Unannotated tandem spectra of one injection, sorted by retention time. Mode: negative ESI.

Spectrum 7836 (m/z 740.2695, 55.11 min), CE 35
[
mz 566.3419 intensity 999
mz 565.4504 intensity 581
mz 724.3032 intensity 369
mz 706.3681 intensity 283
mz 694.4691 intensity 176
mz 564.1940 intensity 161
mz 272.1725 intensity 141
mz 723.6905 intensity 117
mz 308.1525 intensity 86
mz 307.2469 intensity 78
mz 306.1886 intensity 65
mz 705.3849 intensity 57
mz 624.0383 intensity 53
mz 642.3320 intensity 52
]

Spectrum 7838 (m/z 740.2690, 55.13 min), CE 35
[
mz 564.2377 intensity 999
mz 704.2289 intensity 234
mz 722.3515 intensity 153
mz 692.3693 intensity 151
mz 306.0888 intensity 122
mz 272.1116 intensity 100
mz 721.6825 intensity 45
mz 254.1221 intensity 37
mz 680.2016 intensity 34
mz 640.3165 intensity 33
mz 622.3447 intensity 28
mz 696.3814 intensity 23
mz 291.2653 intensity 22
mz 660.2087 intensity 19
]

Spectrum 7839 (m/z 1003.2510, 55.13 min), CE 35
[
mz 960.5260 intensity 999
mz 959.5570 intensity 522
mz 970.8850 intensity 450
mz 394.2924 intensity 298
mz 696.1514 intensity 276
mz 986.1039 intensity 253
mz 795.3354 intensity 215
mz 884.2557 intensity 200
mz 507.4380 intensity 186
mz 941.2427 intensity 179
mz 849.1254 intensity 171
mz 967.6152 intensity 169
mz 379.1512 intensity 166
mz 807.2732 intensity 164
]

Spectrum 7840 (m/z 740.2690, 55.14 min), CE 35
[
mz 566.2911 intensity 999
mz 706.2974 intensity 372
mz 565.3801 intensity 293
mz 724.3008 intensity 272
mz 564.1855 intensity 206
mz 694.4443 intensity 174
mz 272.2232 intensity 91
mz 682.3411 intensity 88
mz 308.1241 intensity 65
mz 306.1379 intensity 62
mz 273.0742 intensity 58
mz 642.2861 intensity 56
mz 698.4960 intensity 40
mz 254.2149 intensity 38
]

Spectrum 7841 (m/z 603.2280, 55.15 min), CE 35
[
mz 557.2404 intensity 999
mz 293.2568 intensity 236
mz 561.6198 intensity 191
mz 559.2398 intensity 166
mz 560.9830 intensity 164
mz 585.1547 intensity 158
mz 523.3327 intensity 90
mz 567.1363 intensity 85
mz 475.3127 intensity 77
mz 588.0137 intensity 73
mz 581.3755 intensity 69
mz 571.1909 intensity 69
mz 453.1280 intensity 69
mz 555.5189 intensity 64
]

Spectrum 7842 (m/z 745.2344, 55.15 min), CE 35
[
mz 545.2292 intensity 999
mz 269.0724 intensity 430
mz 475.2324 intensity 85
mz 563.2409 intensity 79
mz 701.1282 intensity 27
mz 625.4019 intensity 26
mz 547.3484 intensity 24
mz 727.2221 intensity 22
mz 431.3515 intensity 21
mz 700.1022 intensity 18
mz 546.3222 intensity 14
mz 311.3055 intensity 14
]

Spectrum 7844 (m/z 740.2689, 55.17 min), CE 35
[
mz 564.2357 intensity 999
mz 704.3228 intensity 226
mz 722.1351 intensity 188
mz 692.3245 intensity 178
mz 306.1230 intensity 108
mz 272.0959 intensity 80
mz 254.1311 intensity 41
mz 680.1967 intensity 30
mz 660.2347 intensity 25
mz 640.3611 intensity 25
mz 546.3221 intensity 22
mz 678.1993 intensity 20
mz 622.4374 intensity 17
mz 686.0267 intensity 15
]

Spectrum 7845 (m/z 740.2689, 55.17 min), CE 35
[
mz 565.2554 intensity 999
mz 723.2851 intensity 292
mz 564.2509 intensity 290
mz 705.2972 intensity 240
mz 693.3859 intensity 163
mz 306.0942 intensity 112
mz 272.1000 intensity 78
mz 307.2043 intensity 52
mz 273.2079 intensity 40
mz 722.1667 intensity 34
mz 704.6877 intensity 26
mz 661.4034 intensity 26
mz 697.3007 intensity 23
mz 681.1699 intensity 23
]

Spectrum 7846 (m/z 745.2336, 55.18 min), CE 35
[
mz 545.2476 intensity 999
mz 269.0747 intensity 360
mz 475.3091 intensity 96
mz 563.3261 intensity 61
mz 625.3204 intensity 19
mz 700.5630 intensity 18
mz 701.3849 intensity 17
mz 431.3146 intensity 13
mz 413.2162 intensity 12
mz 547.2126 intensity 11
mz 727.3880 intensity 11
]

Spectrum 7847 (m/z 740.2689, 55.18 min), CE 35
[
mz 566.2186 intensity 999
mz 565.3334 intensity 512
mz 706.3287 intensity 304
mz 724.2363 intensity 284
mz 694.4426 intensity 214
mz 564.3164 intensity 212
mz 272.1636 intensity 101
mz 723.1782 intensity 98
mz 254.0968 intensity 78
mz 307.0555 intensity 75
mz 308.2135 intensity 66
mz 306.2593 intensity 63
mz 682.2536 intensity 54
mz 273.1363 intensity 42
]

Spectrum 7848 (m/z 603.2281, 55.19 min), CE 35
[
mz 557.1589 intensity 999
mz 559.3802 intensity 388
mz 293.2144 intensity 376
mz 543.3698 intensity 362
mz 585.2266 intensity 338
mz 561.3587 intensity 217
mz 455.1888 intensity 175
mz 506.9439 intensity 167
mz 475.3504 intensity 135
mz 278.0646 intensity 132
mz 457.2970 intensity 99
mz 562.3307 intensity 96
mz 290.0733 intensity 95
mz 555.2838 intensity 86
]

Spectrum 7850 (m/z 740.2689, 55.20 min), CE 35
[
mz 565.2440 intensity 999
mz 705.3768 intensity 236
mz 723.3204 intensity 229
mz 564.2645 intensity 220
mz 693.2623 intensity 191
mz 306.1053 intensity 88
mz 272.2368 intensity 82
mz 307.2002 intensity 55
mz 704.5452 intensity 43
mz 641.3157 intensity 41
mz 722.4701 intensity 39
mz 254.1258 intensity 33
mz 681.0167 intensity 33
mz 273.2004 intensity 33
]

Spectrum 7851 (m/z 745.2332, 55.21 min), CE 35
[
mz 545.2153 intensity 999
mz 269.0430 intensity 372
mz 475.3030 intensity 101
mz 563.2936 intensity 68
mz 431.2761 intensity 32
mz 625.3094 intensity 28
mz 311.1595 intensity 12
mz 701.2059 intensity 11
mz 700.2864 intensity 11
]

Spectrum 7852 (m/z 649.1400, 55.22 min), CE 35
[
mz 605.3681 intensity 999
mz 604.7556 intensity 292
mz 523.4039 intensity 42
mz 562.3880 intensity 41
mz 313.2621 intensity 40
mz 602.2789 intensity 30
mz 561.2864 intensity 29
mz 577.4238 intensity 28
mz 617.6329 intensity 27
mz 603.5067 intensity 27
mz 553.3926 intensity 25
mz 417.3508 intensity 23
mz 589.4466 intensity 22
mz 399.2328 intensity 22
]

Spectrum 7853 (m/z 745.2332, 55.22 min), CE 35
[
mz 545.2077 intensity 999
mz 546.2184 intensity 951
mz 269.0622 intensity 515
mz 270.0571 intensity 228
mz 475.2461 intensity 155
mz 563.2274 intensity 86
mz 476.3254 intensity 78
mz 564.3375 intensity 52
mz 626.4396 intensity 29
mz 625.4741 intensity 25
mz 431.1990 intensity 20
mz 727.7816 intensity 16
mz 702.2498 intensity 16
mz 701.4008 intensity 15
]

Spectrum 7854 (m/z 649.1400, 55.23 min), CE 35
[
mz 606.2432 intensity 999
mz 631.4418 intensity 189
mz 476.1462 intensity 80
mz 604.2714 intensity 76
mz 501.1870 intensity 55
mz 632.5162 intensity 51
mz 473.4888 intensity 47
mz 626.9668 intensity 46
mz 417.1581 intensity 45
mz 399.1003 intensity 40
mz 367.9688 intensity 38
mz 570.0223 intensity 30
mz 590.3762 intensity 28
mz 518.3646 intensity 28
]

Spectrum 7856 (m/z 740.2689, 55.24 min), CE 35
[
mz 565.2952 intensity 999
mz 564.4170 intensity 318
mz 723.1401 intensity 286
mz 705.2626 intensity 281
mz 693.3221 intensity 209
mz 306.1398 intensity 81
mz 272.1849 intensity 75
mz 307.1366 intensity 65
mz 254.2140 intensity 52
mz 641.3251 intensity 34
mz 697.3994 intensity 33
mz 273.1507 intensity 31
mz 679.1225 intensity 27
mz 563.6834 intensity 26
]

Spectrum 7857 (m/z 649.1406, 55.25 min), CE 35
[
mz 605.1215 intensity 999
mz 603.2021 intensity 60
mz 553.0013 intensity 45
mz 571.1174 intensity 44
mz 631.6399 intensity 28
mz 473.4022 intensity 25
mz 560.2297 intensity 22
mz 630.4184 intensity 20
mz 515.1663 intensity 20
mz 581.4536 intensity 20
mz 588.2855 intensity 19
mz 313.2726 intensity 18
mz 605.7741 intensity 18
mz 445.3017 intensity 17
]

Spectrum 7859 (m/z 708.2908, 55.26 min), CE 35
[
mz 690.3356 intensity 999
mz 306.1624 intensity 539
mz 579.3829 intensity 281
mz 435.1659 intensity 197
mz 401.2599 intensity 143
mz 254.1548 intensity 132
mz 664.2568 intensity 121
mz 272.1964 intensity 115
mz 288.1945 intensity 98
mz 691.4832 intensity 68
mz 615.3954 intensity 50
mz 672.4672 intensity 46
mz 357.3799 intensity 39
mz 646.3448 intensity 24
]

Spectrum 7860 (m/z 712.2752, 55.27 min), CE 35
[
mz 306.0799 intensity 999
mz 693.1485 intensity 102
mz 405.2832 intensity 98
mz 694.3327 intensity 73
mz 272.0949 intensity 67
mz 254.1031 intensity 61
mz 650.2589 intensity 40
mz 288.0576 intensity 32
mz 560.2849 intensity 31
mz 668.4765 intensity 21
mz 665.9687 intensity 19
mz 253.0358 intensity 18
mz 582.2327 intensity 11
mz 210.0839 intensity 11
]

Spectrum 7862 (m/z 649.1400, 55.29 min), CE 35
[
mz 605.1725 intensity 999
mz 439.1273 intensity 80
mz 631.4083 intensity 46
mz 626.5005 intensity 40
mz 572.6252 intensity 35
mz 445.2587 intensity 34
mz 383.3336 intensity 27
mz 552.1677 intensity 26
mz 607.2570 intensity 24
mz 615.2460 intensity 23
mz 389.3232 intensity 23
mz 399.4611 intensity 20
mz 313.3417 intensity 20
mz 619.4819 intensity 19
]

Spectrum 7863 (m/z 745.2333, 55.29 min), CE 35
[
mz 546.2256 intensity 999
mz 545.2512 intensity 457
mz 269.0738 intensity 392
mz 270.1270 intensity 200
mz 564.3113 intensity 102
mz 476.2700 intensity 82
mz 475.2352 intensity 58
mz 728.3622 intensity 38
mz 626.3745 intensity 34
mz 702.1460 intensity 31
mz 563.4073 intensity 28
mz 426.2173 intensity 12
mz 431.1785 intensity 12
mz 432.1376 intensity 12
]

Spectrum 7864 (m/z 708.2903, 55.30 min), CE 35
[
mz 690.3234 intensity 999
mz 306.1698 intensity 480
mz 579.3965 intensity 306
mz 435.2686 intensity 225
mz 288.2139 intensity 152
mz 401.3030 intensity 146
mz 254.0424 intensity 115
mz 272.1305 intensity 73
mz 664.4171 intensity 60
mz 357.3718 intensity 53
mz 691.4882 intensity 53
mz 672.3459 intensity 44
mz 689.1614 intensity 29
mz 210.1162 intensity 26
]

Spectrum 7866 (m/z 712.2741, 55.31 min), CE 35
[
mz 306.0791 intensity 999
mz 694.3477 intensity 112
mz 405.3136 intensity 97
mz 693.3345 intensity 64
mz 254.1695 intensity 61
mz 272.1562 intensity 52
mz 560.1317 intensity 45
mz 253.1637 intensity 32
mz 288.0544 intensity 32
mz 689.7550 intensity 30
mz 439.2836 intensity 27
mz 668.5827 intensity 26
mz 387.3835 intensity 25
mz 273.2035 intensity 25
]

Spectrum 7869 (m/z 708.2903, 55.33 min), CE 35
[
mz 690.4210 intensity 999
mz 306.2074 intensity 564
mz 579.3845 intensity 476
mz 435.2853 intensity 320
mz 401.3138 intensity 216
mz 288.0863 intensity 137
mz 272.1392 intensity 128
mz 254.1680 intensity 121
mz 664.5372 intensity 87
mz 689.7573 intensity 62
mz 615.0786 intensity 52
mz 676.6469 intensity 33
mz 646.4399 intensity 31
mz 417.2822 intensity 29
]

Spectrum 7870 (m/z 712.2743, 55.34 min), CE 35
[
mz 306.1363 intensity 999
mz 694.5186 intensity 100
mz 405.3038 intensity 99
mz 254.0229 intensity 93
mz 439.3043 intensity 69
mz 693.7901 intensity 59
mz 288.0849 intensity 52
mz 272.1264 intensity 47
mz 650.1779 intensity 43
mz 667.3664 intensity 34
mz 668.5004 intensity 29
mz 685.9122 intensity 28
mz 560.3350 intensity 28
mz 616.1494 intensity 22
]

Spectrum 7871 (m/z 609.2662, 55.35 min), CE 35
[
mz 531.1938 intensity 999
mz 591.3638 intensity 253
mz 590.7138 intensity 107
mz 529.4222 intensity 88
mz 563.3557 intensity 86
mz 559.0698 intensity 73
mz 565.0923 intensity 54
mz 433.0948 intensity 45
mz 461.1561 intensity 45
mz 577.3060 intensity 44
mz 455.2025 intensity 43
mz 447.5469 intensity 37
mz 560.8593 intensity 34
mz 462.3315 intensity 34
]

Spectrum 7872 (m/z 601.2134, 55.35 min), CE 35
[
mz 582.4302 intensity 999
mz 555.0771 intensity 835
mz 563.3550 intensity 692
mz 293.0842 intensity 653
mz 583.3959 intensity 553
mz 439.0574 intensity 513
mz 252.9970 intensity 477
mz 270.9038 intensity 462
mz 541.5505 intensity 330
mz 269.0149 intensity 315
mz 565.2350 intensity 305
mz 529.7065 intensity 280
mz 305.9153 intensity 270
mz 557.3826 intensity 257
]

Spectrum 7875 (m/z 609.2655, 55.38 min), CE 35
[
mz 531.2619 intensity 999
mz 591.1573 intensity 652
mz 529.2793 intensity 177
mz 565.4676 intensity 106
mz 562.9846 intensity 106
mz 513.1841 intensity 74
mz 564.8669 intensity 70
mz 547.0466 intensity 70
mz 587.4474 intensity 68
mz 455.2423 intensity 64
mz 577.1136 intensity 62
mz 447.7039 intensity 58
mz 461.3267 intensity 57
mz 525.4933 intensity 49
]

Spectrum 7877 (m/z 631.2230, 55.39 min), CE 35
[
mz 587.2811 intensity 999
mz 540.5211 intensity 540
mz 569.5494 intensity 532
mz 571.4555 intensity 494
mz 612.2078 intensity 487
mz 612.8742 intensity 402
mz 582.9263 intensity 389
mz 563.1426 intensity 375
mz 451.1361 intensity 334
mz 304.2999 intensity 325
mz 293.0048 intensity 291
mz 423.3185 intensity 273
mz 594.5053 intensity 264
mz 372.3569 intensity 257
]

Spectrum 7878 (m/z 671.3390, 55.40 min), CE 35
[
mz 627.2654 intensity 999
mz 583.4711 intensity 613
mz 624.9839 intensity 23
mz 481.2950 intensity 20
mz 653.3930 intensity 15
mz 518.3926 intensity 13
mz 398.4030 intensity 12
mz 508.9902 intensity 11
mz 539.4351 intensity 11
mz 265.0330 intensity 11
mz 611.5735 intensity 11
]

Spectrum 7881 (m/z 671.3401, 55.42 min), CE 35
[
mz 627.2271 intensity 999
mz 583.4612 intensity 679
mz 653.2401 intensity 22
mz 550.3621 intensity 21
mz 481.2191 intensity 21
mz 575.0569 intensity 17
mz 509.4600 intensity 12
mz 640.2776 intensity 10
mz 518.3750 intensity 10
]

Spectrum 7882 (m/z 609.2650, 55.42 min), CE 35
[
mz 591.0911 intensity 999
mz 531.2723 intensity 959
mz 529.3646 intensity 261
mz 587.3439 intensity 115
mz 577.4286 intensity 101
mz 595.3797 intensity 65
mz 457.5085 intensity 65
mz 450.1024 intensity 60
mz 563.3989 intensity 60
mz 573.4553 intensity 55
mz 547.2047 intensity 55
mz 513.6611 intensity 49
mz 549.4161 intensity 47
mz 306.0178 intensity 46
]

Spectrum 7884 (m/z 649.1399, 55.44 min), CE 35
[
mz 606.4698 intensity 999
mz 605.7347 intensity 619
mz 273.2066 intensity 226
mz 473.4286 intensity 204
mz 566.2990 intensity 149
mz 272.1711 intensity 138
mz 376.1658 intensity 133
mz 505.4413 intensity 120
mz 313.3456 intensity 105
mz 604.2449 intensity 99
mz 633.2615 intensity 98
mz 529.9052 intensity 97
mz 455.5014 intensity 95
mz 613.9698 intensity 93
]

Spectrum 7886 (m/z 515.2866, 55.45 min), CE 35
[
mz 439.3727 intensity 999
mz 471.3505 intensity 607
mz 497.3538 intensity 431
mz 414.3545 intensity 382
mz 386.2958 intensity 334
mz 354.2002 intensity 305
mz 327.2476 intensity 302
mz 396.4319 intensity 246
mz 343.1353 intensity 164
mz 218.1568 intensity 139
mz 178.0579 intensity 139
mz 422.3342 intensity 115
mz 498.4212 intensity 97
mz 176.9699 intensity 86
]

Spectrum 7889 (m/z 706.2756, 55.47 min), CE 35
[
mz 306.0854 intensity 999
mz 688.3632 intensity 134
mz 254.1304 intensity 125
mz 272.0835 intensity 117
mz 288.1183 intensity 95
mz 661.1712 intensity 64
mz 389.3689 intensity 44
mz 577.1801 intensity 39
mz 662.2836 intensity 38
mz 433.3279 intensity 24
mz 611.7669 intensity 24
mz 685.9455 intensity 24
mz 687.7115 intensity 22
mz 530.4935 intensity 21
]

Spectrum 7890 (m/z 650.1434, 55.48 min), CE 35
[
mz 606.2006 intensity 999
mz 632.2833 intensity 211
mz 272.2226 intensity 138
mz 273.2696 intensity 105
mz 631.2418 intensity 91
mz 376.2883 intensity 84
mz 254.2092 intensity 80
mz 585.8385 intensity 62
mz 564.2211 intensity 60
mz 532.2160 intensity 58
mz 353.4155 intensity 55
mz 587.2966 intensity 45
mz 366.3005 intensity 42
mz 569.3942 intensity 38
]

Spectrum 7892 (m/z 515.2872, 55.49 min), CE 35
[
mz 439.3383 intensity 999
mz 497.4348 intensity 442
mz 471.3504 intensity 386
mz 414.2789 intensity 337
mz 327.2139 intensity 296
mz 354.3256 intensity 250
mz 396.3187 intensity 249
mz 386.2715 intensity 225
mz 178.0980 intensity 129
mz 343.3901 intensity 114
mz 456.3896 intensity 108
mz 428.9625 intensity 94
mz 218.1435 intensity 91
mz 370.3805 intensity 86
]

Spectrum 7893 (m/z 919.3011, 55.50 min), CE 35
[
mz 901.6359 intensity 999
mz 858.5682 intensity 839
mz 799.8515 intensity 805
mz 784.2690 intensity 748
mz 640.0618 intensity 714
mz 810.1891 intensity 689
mz 565.1341 intensity 659
mz 875.2662 intensity 607
mz 722.8624 intensity 512
mz 902.4582 intensity 492
mz 888.2805 intensity 481
mz 406.8264 intensity 434
mz 844.4683 intensity 427
mz 740.3574 intensity 389
]

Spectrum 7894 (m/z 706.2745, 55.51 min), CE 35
[
mz 306.0579 intensity 999
mz 688.3713 intensity 84
mz 272.1921 intensity 81
mz 662.4291 intensity 78
mz 254.0705 intensity 74
mz 288.1233 intensity 67
mz 389.3212 intensity 46
mz 577.2451 intensity 33
mz 661.2769 intensity 32
mz 433.1710 intensity 31
mz 561.3499 intensity 20
mz 210.0821 intensity 18
mz 399.1178 intensity 16
mz 533.4070 intensity 15
]

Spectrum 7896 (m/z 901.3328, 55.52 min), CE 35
[
mz 628.2819 intensity 999
mz 883.3558 intensity 473
mz 596.3127 intensity 398
mz 772.2954 intensity 351
mz 563.3068 intensity 195
mz 306.1382 intensity 122
mz 476.2667 intensity 94
mz 610.2575 intensity 87
mz 869.2178 intensity 70
mz 272.0115 intensity 52
mz 594.4468 intensity 52
mz 857.4882 intensity 50
mz 725.1606 intensity 48
mz 754.2446 intensity 40
]

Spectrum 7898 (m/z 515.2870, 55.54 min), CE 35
[
mz 439.3540 intensity 999
mz 471.4686 intensity 482
mz 497.4587 intensity 463
mz 354.2913 intensity 368
mz 386.4072 intensity 362
mz 414.3824 intensity 359
mz 327.2686 intensity 304
mz 396.2460 intensity 234
mz 456.3152 intensity 201
mz 311.2690 intensity 165
mz 343.3588 intensity 130
mz 370.3481 intensity 130
mz 178.0286 intensity 112
mz 250.1688 intensity 89
]

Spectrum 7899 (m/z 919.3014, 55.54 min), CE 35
[
mz 901.3637 intensity 999
mz 902.3818 intensity 308
mz 862.1993 intensity 307
mz 695.3914 intensity 301
mz 886.2696 intensity 288
mz 518.8795 intensity 285
mz 758.2556 intensity 243
mz 660.1789 intensity 234
mz 768.4687 intensity 219
mz 897.6848 intensity 215
mz 380.2392 intensity 208
mz 725.5482 intensity 205
mz 363.3619 intensity 171
mz 381.3901 intensity 139
]

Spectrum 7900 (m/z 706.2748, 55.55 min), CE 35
[
mz 306.1931 intensity 999
mz 254.1317 intensity 158
mz 688.1601 intensity 100
mz 288.1108 intensity 85
mz 661.4992 intensity 70
mz 272.1509 intensity 66
mz 433.1645 intensity 56
mz 662.4623 intensity 34
mz 399.2643 intensity 23
mz 389.2832 intensity 23
mz 577.3452 intensity 19
mz 687.2593 intensity 19
mz 210.1673 intensity 18
mz 502.3935 intensity 14
]

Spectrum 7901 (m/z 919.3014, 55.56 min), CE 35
[
mz 876.4864 intensity 999
mz 629.2923 intensity 578
mz 862.2595 intensity 436
mz 741.0792 intensity 375
mz 878.1805 intensity 339
mz 523.4373 intensity 338
mz 506.2572 intensity 307
mz 597.0935 intensity 267
mz 547.3832 intensity 219
mz 902.2969 intensity 211
mz 580.1491 intensity 207
mz 863.6157 intensity 200
mz 653.3817 intensity 196
mz 781.3089 intensity 194
]

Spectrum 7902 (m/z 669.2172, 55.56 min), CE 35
[
mz 311.1026 intensity 999
mz 357.2261 intensity 98
mz 343.3317 intensity 57
mz 507.3801 intensity 31
mz 639.5146 intensity 27
mz 296.1506 intensity 22
mz 475.0662 intensity 19
mz 651.2827 intensity 19
mz 501.4692 intensity 14
mz 659.3182 intensity 13
mz 624.1364 intensity 13
mz 339.3338 intensity 11
mz 487.1358 intensity 11
mz 625.4804 intensity 11
]

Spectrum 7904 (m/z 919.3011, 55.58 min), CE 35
[
mz 901.3010 intensity 999
mz 722.4481 intensity 270
mz 721.4733 intensity 230
mz 327.2568 intensity 171
mz 870.6613 intensity 161
mz 612.0435 intensity 112
mz 885.4743 intensity 110
mz 889.3253 intensity 109
mz 589.5023 intensity 102
mz 883.4638 intensity 98
mz 363.2841 intensity 95
mz 545.4017 intensity 93
mz 857.0819 intensity 78
mz 875.1451 intensity 76
]

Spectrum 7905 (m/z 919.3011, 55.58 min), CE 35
[
mz 902.0644 intensity 999
mz 876.5634 intensity 699
mz 875.1449 intensity 372
mz 363.4238 intensity 370
mz 547.3636 intensity 360
mz 861.3559 intensity 306
mz 525.3702 intensity 285
mz 503.4091 intensity 277
mz 310.1516 intensity 273
mz 844.2613 intensity 262
mz 889.2484 intensity 253
mz 723.5839 intensity 248
mz 858.4069 intensity 239
mz 364.4180 intensity 233
]

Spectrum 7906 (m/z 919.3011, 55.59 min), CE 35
[
mz 902.8449 intensity 999
mz 873.0069 intensity 484
mz 877.1562 intensity 404
mz 863.5244 intensity 375
mz 745.4789 intensity 355
mz 553.4028 intensity 299
mz 612.8163 intensity 298
mz 891.5244 intensity 259
mz 619.6826 intensity 248
mz 731.1674 intensity 236
mz 698.5207 intensity 234
mz 735.4835 intensity 219
mz 787.8830 intensity 191
mz 883.7793 intensity 173
]

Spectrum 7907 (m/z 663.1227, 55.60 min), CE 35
[
mz 619.2012 intensity 999
mz 577.1878 intensity 363
mz 389.4175 intensity 26
mz 645.2087 intensity 24
mz 415.1959 intensity 23
]

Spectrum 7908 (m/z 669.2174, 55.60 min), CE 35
[
mz 311.0822 intensity 999
mz 343.2962 intensity 96
mz 357.2599 intensity 74
mz 507.5280 intensity 31
mz 623.2308 intensity 30
mz 506.8781 intensity 27
mz 651.4073 intensity 24
mz 487.0386 intensity 11
]

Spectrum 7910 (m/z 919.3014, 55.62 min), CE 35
[
mz 901.1439 intensity 999
mz 889.2456 intensity 582
mz 565.4496 intensity 147
mz 875.3315 intensity 143
mz 856.6562 intensity 139
mz 843.3415 intensity 120
mz 501.3013 intensity 116
mz 861.3049 intensity 113
mz 842.6426 intensity 112
mz 407.0909 intensity 109
mz 327.3329 intensity 99
mz 814.8531 intensity 99
mz 873.4457 intensity 96
mz 547.4849 intensity 91
]

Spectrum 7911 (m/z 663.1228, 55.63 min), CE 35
[
mz 619.2716 intensity 999
mz 577.2867 intensity 339
mz 389.3503 intensity 38
mz 415.2273 intensity 29
mz 645.1884 intensity 13
]

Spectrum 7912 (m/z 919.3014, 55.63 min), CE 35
[
mz 903.3428 intensity 999
mz 846.5074 intensity 267
mz 547.3150 intensity 236
mz 906.5573 intensity 226
mz 761.2786 intensity 214
mz 367.2861 intensity 213
mz 549.5109 intensity 208
mz 889.0331 intensity 204
mz 613.3271 intensity 195
mz 611.4739 intensity 193
mz 843.2088 intensity 168
mz 898.9989 intensity 165
mz 505.4132 intensity 132
mz 891.5264 intensity 131
]

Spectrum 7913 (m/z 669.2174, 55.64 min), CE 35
[
mz 311.1043 intensity 999
mz 357.2533 intensity 122
mz 343.2427 intensity 51
mz 625.4655 intensity 29
mz 339.1252 intensity 20
mz 507.3932 intensity 18
mz 310.1586 intensity 17
mz 651.4121 intensity 13
mz 622.9100 intensity 12
mz 650.6952 intensity 12
mz 327.0478 intensity 11
mz 462.4568 intensity 11
mz 297.0451 intensity 11
]

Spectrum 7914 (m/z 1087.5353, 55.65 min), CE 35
[
mz 925.6310 intensity 999
mz 523.5205 intensity 137
mz 907.3923 intensity 69
mz 1069.5691 intensity 52
mz 863.5280 intensity 40
mz 925.0149 intensity 36
mz 613.5275 intensity 26
mz 701.4823 intensity 25
mz 453.4050 intensity 21
mz 901.3396 intensity 13
mz 569.6316 intensity 11
]

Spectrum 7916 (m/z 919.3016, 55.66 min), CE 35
[
mz 901.2057 intensity 999
mz 889.2542 intensity 232
mz 900.3038 intensity 142
mz 783.2179 intensity 118
mz 547.2541 intensity 76
mz 875.2579 intensity 64
mz 874.4898 intensity 57
mz 442.3146 intensity 52
mz 768.4352 intensity 42
mz 885.8774 intensity 41
mz 833.2993 intensity 38
mz 722.9821 intensity 35
mz 522.3343 intensity 33
mz 861.2648 intensity 32
]

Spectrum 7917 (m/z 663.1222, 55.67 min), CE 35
[
mz 619.1788 intensity 999
mz 577.1894 intensity 340
mz 389.2805 intensity 76
mz 390.3152 intensity 23
mz 645.1771 intensity 22
mz 415.2021 intensity 18
mz 458.9940 intensity 11
]

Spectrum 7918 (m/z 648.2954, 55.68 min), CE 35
[
mz 272.1825 intensity 999
mz 375.3684 intensity 451
mz 254.1305 intensity 179
mz 480.3345 intensity 165
mz 479.1980 intensity 82
mz 210.0470 intensity 80
mz 306.1111 intensity 61
mz 604.5015 intensity 57
mz 603.8929 intensity 40
mz 630.2504 intensity 40
mz 523.3605 intensity 29
mz 588.2130 intensity 24
mz 558.0716 intensity 24
mz 519.0764 intensity 23
]

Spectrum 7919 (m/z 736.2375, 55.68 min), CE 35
[
mz 560.2623 intensity 999
mz 718.1895 intensity 352
mz 700.2347 intensity 288
mz 674.2795 intensity 231
mz 656.3346 intensity 198
mz 592.3991 intensity 124
mz 516.2440 intensity 111
mz 542.2271 intensity 91
mz 574.1506 intensity 82
mz 692.3585 intensity 78
mz 630.3137 intensity 52
mz 530.2581 intensity 42
mz 612.2949 intensity 37
mz 676.0903 intensity 33
]

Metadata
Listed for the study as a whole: Petroselinum crispum, blank sample
Mass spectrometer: LTQ-FT (Thermo Fisher Scientific)
Sample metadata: cultivar: Paramount; organism: Petroselinum crispum; treatment: cultivation shelf grown; tissue: root
Study: LC-MS analysis of parsley
